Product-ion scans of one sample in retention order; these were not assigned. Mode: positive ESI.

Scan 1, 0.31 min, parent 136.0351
mz,intensity
122.0193,100
84.9599,52
113.0189,32
136.0349,26
117.9901,21
76.9282,14
97.0076,14
99.0033,13
90.9479,9
56.9653,9
102.9705,8
58.9538,4
76.9328,4
104.0087,3

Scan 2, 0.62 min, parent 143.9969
mz,intensity
84.9598,100
122.0193,49
120.0236,33
102.9703,18
97.0077,15
120.9809,7
121.9663,4
78.9972,3

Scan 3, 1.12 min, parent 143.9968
mz,intensity
84.9598,100
122.0192,47
120.0236,34
102.9702,20
97.0076,13
120.9808,8
121.9663,3
56.9653,3
78.9972,3

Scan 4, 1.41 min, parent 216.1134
mz,intensity
216.1134,100
157.0262,5
151.9379,1
78.0672,1

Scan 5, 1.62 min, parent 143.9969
mz,intensity
84.9598,100
122.0193,47
120.0236,34
102.9703,19
97.0076,15
120.9810,6
78.9971,3
121.9659,3
56.9653,2

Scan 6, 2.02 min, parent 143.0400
mz,intensity
120.0236,100
84.9598,89
97.0075,24
102.9703,16
102.0130,9
120.9807,6
78.9971,5
60.9580,4
79.0180,4
60.9869,3

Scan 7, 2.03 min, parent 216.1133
mz,intensity
216.1133,100
157.0261,17
151.9378,5
178.7895,3
126.0225,2
51.0022,2

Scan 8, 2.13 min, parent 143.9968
mz,intensity
84.9598,100
122.0192,66
120.0236,47
102.9702,20
97.0076,19
120.9807,7
121.9661,5
78.9972,5
102.0130,3
60.9869,2
56.9653,2

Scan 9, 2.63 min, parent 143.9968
mz,intensity
84.9597,100
122.0192,86
120.0235,63
97.0075,27
102.9703,20
79.0181,9
121.9659,9
78.9972,6
120.9810,6
102.0128,6
56.9652,4
60.9581,4
88.0232,3
60.9868,3

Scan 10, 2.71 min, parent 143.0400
mz,intensity
120.0235,100
84.9598,51
97.0076,27
102.9702,9
79.0180,9
102.0130,8
60.9581,6
78.9971,5
88.0231,4
120.9808,3
60.9868,3

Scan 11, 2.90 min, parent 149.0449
mz,intensity
130.9664,100
130.0290,84
107.9505,70
125.9613,66
149.0445,38
89.9399,30
97.0080,21
121.0283,19
122.0202,16
131.0325,15
71.9296,15
72.9375,15
91.0577,14
132.8559,14

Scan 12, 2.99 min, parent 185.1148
mz,intensity
84.9598,100
102.9703,19
143.9966,17
185.1151,16
162.0071,7
125.9860,6
60.9581,3
120.9808,3
134.0124,3
116.0021,2

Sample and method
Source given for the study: C57BL/6N
MS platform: Q Exactive
Run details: time: surgery; method: C18 reverse phase, positive mode, Q Exactive; latitude and longitude as deposited: 42.06 N, 87.67 W; material: drinking water; extract: methanol-water (1:1)
Data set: ONR Primary - Stool
